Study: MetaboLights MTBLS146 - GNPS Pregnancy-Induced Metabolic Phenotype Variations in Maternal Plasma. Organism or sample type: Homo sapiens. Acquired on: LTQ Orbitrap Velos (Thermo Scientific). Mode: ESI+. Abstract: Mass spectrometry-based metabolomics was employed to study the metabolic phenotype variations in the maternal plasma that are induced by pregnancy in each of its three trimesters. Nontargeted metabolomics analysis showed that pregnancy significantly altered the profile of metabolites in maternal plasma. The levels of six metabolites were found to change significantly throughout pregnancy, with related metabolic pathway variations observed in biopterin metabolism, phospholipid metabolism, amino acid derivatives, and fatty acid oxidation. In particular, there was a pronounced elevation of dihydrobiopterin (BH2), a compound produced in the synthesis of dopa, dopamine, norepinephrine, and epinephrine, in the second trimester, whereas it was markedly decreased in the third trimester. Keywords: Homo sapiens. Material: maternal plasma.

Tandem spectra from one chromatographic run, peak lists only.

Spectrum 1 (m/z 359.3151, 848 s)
peak_mz | I
---: | ---:
325.304 | 2
327.346 | 37
331.371 | 14
341.425 | 100
345.309 | 4

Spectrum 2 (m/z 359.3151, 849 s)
peak_mz | I
---: | ---:
123.148 | 3
239.259 | 20
299.279 | 2
313.287 | 4
325.353 | 5
327.351 | 100
331.401 | 37
345.333 | 10

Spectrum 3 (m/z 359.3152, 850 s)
peak_mz | I
---: | ---:
239.250 | 7
327.297 | 34
331.315 | 13
341.377 | 100
345.290 | 4

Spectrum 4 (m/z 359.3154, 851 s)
peak_mz | I
---: | ---:
239.293 | 6
327.315 | 33
331.364 | 13
341.404 | 100
342.024 | 4
345.334 | 3

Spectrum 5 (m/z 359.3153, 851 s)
peak_mz | I
---: | ---:
109.133 | 3
299.208 | 2
325.348 | 5
327.356 | 100
331.394 | 39
345.346 | 11

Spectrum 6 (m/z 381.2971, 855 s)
peak_mz | I
---: | ---:
210.101 | 20
283.311 | 21
321.260 | 43
325.219 | 22
335.267 | 75
336.307 | 25
345.317 | 21
349.257 | 100
363.303 | 47
364.339 | 16

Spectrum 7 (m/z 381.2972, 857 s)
peak_mz | I
---: | ---:
210.207 | 18
307.283 | 19
321.298 | 64
325.253 | 18
335.361 | 64
336.278 | 16
345.254 | 36
349.154 | 100
351.276 | 18
363.320 | 62

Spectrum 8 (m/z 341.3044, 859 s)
peak_mz | I
---: | ---:
109.141 | 24
111.136 | 15
123.115 | 19
125.100 | 5
137.144 | 11
151.170 | 7
249.299 | 9
267.303 | 21
285.339 | 100
309.316 | 12

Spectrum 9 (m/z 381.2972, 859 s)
peak_mz | I
---: | ---:
255.258 | 15
283.338 | 17
321.249 | 59
325.144 | 19
335.358 | 63
336.274 | 19
337.165 | 15
345.291 | 22
349.265 | 100
363.351 | 54

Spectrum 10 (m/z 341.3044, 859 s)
peak_mz | I
---: | ---:
111.139 | 14
123.156 | 22
137.161 | 12
151.153 | 6
249.298 | 9
267.312 | 26
277.292 | 5
285.352 | 100
309.324 | 12
323.361 | 5

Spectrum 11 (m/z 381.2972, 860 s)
peak_mz | I
---: | ---:
255.229 | 27
283.264 | 31
321.267 | 92
325.173 | 26
335.261 | 73
336.308 | 32
337.328 | 22
349.347 | 100
351.114 | 18
363.279 | 57

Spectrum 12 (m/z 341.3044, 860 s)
peak_mz | I
---: | ---:
125.149 | 28
137.170 | 100
151.166 | 47
165.212 | 29
179.189 | 25
215.219 | 28
249.300 | 65
277.273 | 27
309.326 | 67
323.383 | 27

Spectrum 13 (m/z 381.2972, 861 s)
peak_mz | I
---: | ---:
209.985 | 22
283.333 | 50
321.299 | 95
325.215 | 23
335.288 | 62
336.185 | 31
345.269 | 43
349.148 | 100
363.300 | 75
371.410 | 26

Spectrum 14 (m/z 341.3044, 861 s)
peak_mz | I
---: | ---:
109.141 | 28
111.128 | 17
123.134 | 23
125.144 | 6
137.148 | 15
151.130 | 7
249.294 | 9
267.301 | 27
285.311 | 100
309.293 | 12

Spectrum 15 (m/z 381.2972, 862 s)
peak_mz | I
---: | ---:
283.259 | 43
321.248 | 100
325.171 | 26
335.267 | 78
336.229 | 25
337.270 | 33
345.278 | 43
349.278 | 95
363.375 | 79
371.673 | 21

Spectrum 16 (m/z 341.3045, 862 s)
peak_mz | I
---: | ---:
111.146 | 56
123.163 | 83
137.181 | 49
151.167 | 28
165.171 | 19
201.167 | 16
215.212 | 18
267.330 | 100
309.349 | 35
323.362 | 15

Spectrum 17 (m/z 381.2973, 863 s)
peak_mz | I
---: | ---:
210.155 | 29
255.260 | 25
321.345 | 100
325.251 | 19
335.352 | 84
336.322 | 39
337.123 | 22
345.407 | 23
349.191 | 94
363.285 | 64

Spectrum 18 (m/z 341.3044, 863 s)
peak_mz | I
---: | ---:
111.146 | 65
123.135 | 84
125.118 | 17
137.171 | 61
187.155 | 20
215.231 | 18
267.337 | 100
277.303 | 17
309.321 | 51
323.315 | 20

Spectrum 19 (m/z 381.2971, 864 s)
peak_mz | I
---: | ---:
255.277 | 25
291.348 | 16
307.193 | 18
321.325 | 82
325.255 | 26
336.341 | 30
345.327 | 54
349.270 | 100
363.343 | 48
371.793 | 17

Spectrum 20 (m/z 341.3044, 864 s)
peak_mz | I
---: | ---:
125.135 | 44
139.184 | 34
151.193 | 55
153.179 | 28
165.193 | 43
179.215 | 30
187.170 | 41
201.191 | 39
249.316 | 100
323.323 | 43

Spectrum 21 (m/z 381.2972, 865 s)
peak_mz | I
---: | ---:
255.195 | 22
283.304 | 43
305.296 | 15
321.256 | 100
325.161 | 17
335.255 | 61
336.294 | 39
345.242 | 17
349.287 | 55
363.285 | 67

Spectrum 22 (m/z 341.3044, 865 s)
peak_mz | I
---: | ---:
123.128 | 78
125.165 | 18
137.155 | 51
151.169 | 25
201.169 | 16
215.192 | 20
249.312 | 39
267.324 | 100
277.287 | 16
309.331 | 41

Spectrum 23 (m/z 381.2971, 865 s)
peak_mz | I
---: | ---:
210.174 | 21
283.247 | 24
318.893 | 18
321.308 | 87
325.089 | 20
335.298 | 100
345.389 | 23
349.330 | 63
351.292 | 16
363.336 | 50

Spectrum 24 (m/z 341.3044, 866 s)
peak_mz | I
---: | ---:
109.144 | 26
123.131 | 20
125.130 | 5
137.149 | 12
151.128 | 7
187.105 | 5
215.208 | 5
267.313 | 25
285.354 | 100
309.316 | 10

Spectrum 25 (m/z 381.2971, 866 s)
peak_mz | I
---: | ---:
210.097 | 16
305.304 | 16
321.295 | 100
325.291 | 23
335.297 | 67
336.270 | 25
337.223 | 14
345.387 | 30
349.190 | 95
363.268 | 94

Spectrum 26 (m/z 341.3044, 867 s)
peak_mz | I
---: | ---:
109.113 | 25
111.129 | 15
123.146 | 23
137.127 | 14
151.158 | 7
215.198 | 5
249.267 | 8
267.296 | 25
285.337 | 100
309.308 | 9

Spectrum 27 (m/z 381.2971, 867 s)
peak_mz | I
---: | ---:
283.316 | 56
291.218 | 20
321.294 | 100
335.368 | 61
336.297 | 27
337.158 | 23
345.390 | 22
349.260 | 58
363.407 | 49
371.724 | 18

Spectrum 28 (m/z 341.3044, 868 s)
peak_mz | I
---: | ---:
109.119 | 25
111.122 | 15
123.143 | 21
137.159 | 13
151.134 | 7
201.203 | 5
249.300 | 9
267.282 | 27
285.323 | 100
309.313 | 10

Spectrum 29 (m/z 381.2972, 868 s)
peak_mz | I
---: | ---:
269.136 | 16
305.314 | 17
307.362 | 15
321.301 | 100
335.316 | 62
336.302 | 25
337.205 | 23
345.352 | 17
349.263 | 95
363.183 | 42

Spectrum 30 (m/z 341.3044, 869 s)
peak_mz | I
---: | ---:
123.150 | 85
137.175 | 56
151.150 | 26
165.196 | 21
187.114 | 17
201.208 | 19
267.328 | 100
277.292 | 18
309.318 | 48
323.369 | 17

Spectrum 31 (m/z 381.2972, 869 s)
peak_mz | I
---: | ---:
269.073 | 16
283.320 | 47
321.289 | 100
325.179 | 17
335.239 | 63
336.299 | 29
337.230 | 18
345.328 | 24
349.332 | 47
363.357 | 55

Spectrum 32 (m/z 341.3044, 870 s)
peak_mz | I
---: | ---:
109.128 | 24
123.124 | 22
137.156 | 14
151.160 | 7
187.106 | 5
201.139 | 5
249.279 | 9
267.313 | 24
285.342 | 100
309.311 | 11

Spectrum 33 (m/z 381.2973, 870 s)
peak_mz | I
---: | ---:
210.119 | 17
283.256 | 48
321.270 | 100
325.265 | 18
335.265 | 40
336.272 | 21
337.330 | 18
345.295 | 27
349.219 | 65
363.360 | 56

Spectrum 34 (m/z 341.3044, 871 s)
peak_mz | I
---: | ---:
123.155 | 92
125.155 | 18
137.157 | 52
151.189 | 28
187.161 | 18
201.187 | 19
215.231 | 16
267.327 | 100
309.364 | 44
323.341 | 16

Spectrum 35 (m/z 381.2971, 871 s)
peak_mz | I
---: | ---:
283.239 | 53
321.284 | 100
325.282 | 26
335.293 | 89
336.317 | 33
337.415 | 23
345.357 | 33
349.182 | 66
351.185 | 22
363.335 | 69

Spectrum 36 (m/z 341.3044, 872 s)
peak_mz | I
---: | ---:
137.182 | 100
151.186 | 51
165.187 | 37
179.207 | 23
187.166 | 31
201.182 | 31
215.229 | 32
277.310 | 27
309.380 | 78
323.354 | 36

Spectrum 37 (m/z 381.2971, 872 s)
peak_mz | I
---: | ---:
210.175 | 21
321.346 | 100
325.177 | 27
335.290 | 65
336.259 | 23
345.364 | 50
349.301 | 64
362.665 | 19
363.398 | 44
381.295 | 23

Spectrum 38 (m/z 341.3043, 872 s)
peak_mz | I
---: | ---:
123.144 | 100
125.162 | 20
137.177 | 62
165.204 | 20
173.161 | 15
179.159 | 15
187.158 | 20
201.175 | 21
215.221 | 22
309.375 | 56

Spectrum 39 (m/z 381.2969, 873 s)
peak_mz | I
---: | ---:
269.182 | 17
283.249 | 58
305.321 | 18
321.292 | 100
325.236 | 40
335.352 | 58
336.299 | 36
345.369 | 26
349.171 | 75
363.215 | 71

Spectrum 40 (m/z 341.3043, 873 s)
peak_mz | I
---: | ---:
109.106 | 24
111.142 | 15
123.139 | 21
137.120 | 14
151.189 | 6
249.291 | 9
267.306 | 23
285.330 | 100
309.285 | 11
323.314 | 5

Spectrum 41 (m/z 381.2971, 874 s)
peak_mz | I
---: | ---:
293.165 | 13
321.312 | 100
325.111 | 27
335.339 | 69
336.345 | 29
337.281 | 16
345.369 | 26
349.273 | 60
353.146 | 14
363.237 | 60

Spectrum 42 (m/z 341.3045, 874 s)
peak_mz | I
---: | ---:
123.158 | 100
125.109 | 25
137.163 | 60
151.158 | 30
165.187 | 20
215.191 | 20
249.314 | 51
277.235 | 20
309.360 | 57
323.371 | 28

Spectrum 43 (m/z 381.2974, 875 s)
peak_mz | I
---: | ---:
305.364 | 17
321.288 | 100
325.207 | 20
335.264 | 70
336.307 | 34
337.247 | 20
345.371 | 32
349.228 | 68
363.357 | 49
371.459 | 16

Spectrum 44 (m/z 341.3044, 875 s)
peak_mz | I
---: | ---:
109.133 | 23
123.150 | 21
137.130 | 14
151.141 | 6
187.124 | 4
201.157 | 5
267.326 | 24
277.321 | 5
285.330 | 100
309.312 | 12

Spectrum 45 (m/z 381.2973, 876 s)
peak_mz | I
---: | ---:
255.317 | 14
293.215 | 13
321.320 | 100
325.278 | 18
335.331 | 49
336.334 | 26
345.280 | 20
348.684 | 16
363.365 | 54
372.111 | 12

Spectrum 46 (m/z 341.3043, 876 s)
peak_mz | I
---: | ---:
125.148 | 4
137.139 | 13
151.157 | 7
165.172 | 4
201.199 | 5
215.224 | 5
267.332 | 23
277.283 | 5
285.354 | 100
309.325 | 11

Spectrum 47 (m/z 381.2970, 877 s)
peak_mz | I
---: | ---:
210.072 | 14
283.330 | 41
305.379 | 19
321.278 | 100
325.243 | 27
335.290 | 65
336.320 | 20
345.250 | 31
349.275 | 78
363.398 | 54

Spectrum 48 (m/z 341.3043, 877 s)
peak_mz | I
---: | ---:
109.135 | 26
111.150 | 16
123.147 | 22
137.149 | 14
151.184 | 7
187.156 | 5
249.307 | 9
267.319 | 24
277.276 | 6
285.334 | 100

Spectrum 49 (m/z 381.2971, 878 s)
peak_mz | I
---: | ---:
269.274 | 15
283.263 | 41
291.308 | 15
321.327 | 100
335.329 | 59
336.293 | 27
337.182 | 14
345.304 | 27
349.157 | 51
363.359 | 32

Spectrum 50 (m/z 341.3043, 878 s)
peak_mz | I
---: | ---:
123.150 | 21
137.151 | 13
151.165 | 7
187.231 | 4
215.202 | 5
249.314 | 9
277.276 | 5
285.351 | 100
309.381 | 12
323.384 | 5

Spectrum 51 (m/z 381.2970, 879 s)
peak_mz | I
---: | ---:
210.146 | 24
291.203 | 25
321.316 | 100
325.333 | 22
335.298 | 75
336.294 | 23
337.320 | 23
345.229 | 30
349.281 | 80
363.327 | 77

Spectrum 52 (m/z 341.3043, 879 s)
peak_mz | I
---: | ---:
151.194 | 58
165.150 | 32
173.132 | 27
179.195 | 24
187.156 | 36
201.153 | 30
229.242 | 24
277.337 | 48
309.343 | 100
323.365 | 40

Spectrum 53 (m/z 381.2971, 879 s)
peak_mz | I
---: | ---:
283.347 | 35
321.303 | 100
323.319 | 19
325.028 | 26
335.331 | 59
336.311 | 36
345.310 | 34
349.261 | 48
362.349 | 14
363.422 | 61

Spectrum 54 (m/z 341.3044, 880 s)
peak_mz | I
---: | ---:
109.114 | 91
123.141 | 81
137.151 | 60
151.155 | 27
215.195 | 19
249.281 | 37
267.336 | 100
277.336 | 23
309.344 | 54
323.353 | 20

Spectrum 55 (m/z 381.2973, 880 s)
peak_mz | I
---: | ---:
283.257 | 17
293.246 | 15
321.307 | 100
335.306 | 61
336.379 | 20
337.357 | 14
345.355 | 27
349.264 | 44
363.320 | 48
371.686 | 14

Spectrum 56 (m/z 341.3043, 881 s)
peak_mz | I
---: | ---:
109.136 | 100
123.138 | 83
137.161 | 60
151.167 | 28
165.194 | 17
201.256 | 17
215.182 | 19
277.277 | 20
309.327 | 53
323.320 | 23

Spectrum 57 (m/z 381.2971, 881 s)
peak_mz | I
---: | ---:
210.106 | 15
283.294 | 29
321.276 | 100
325.126 | 14
335.305 | 51
336.258 | 18
345.257 | 35
349.324 | 60
363.322 | 37
364.234 | 14

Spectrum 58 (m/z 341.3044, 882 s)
peak_mz | I
---: | ---:
125.160 | 33
151.192 | 45
179.220 | 25
187.094 | 28
201.189 | 31
215.233 | 36
229.287 | 29
277.290 | 35
309.329 | 100
323.356 | 39

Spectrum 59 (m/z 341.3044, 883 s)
peak_mz | I
---: | ---:
111.142 | 15
123.137 | 22
137.145 | 14
151.150 | 6
201.155 | 5
249.303 | 11
267.315 | 28
285.355 | 100
309.292 | 12
323.364 | 4

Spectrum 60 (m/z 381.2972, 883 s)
peak_mz | I
---: | ---:
210.034 | 13
283.332 | 23
305.313 | 13
321.312 | 100
325.238 | 13
335.282 | 55
337.173 | 15
345.378 | 18
349.268 | 50
363.358 | 27
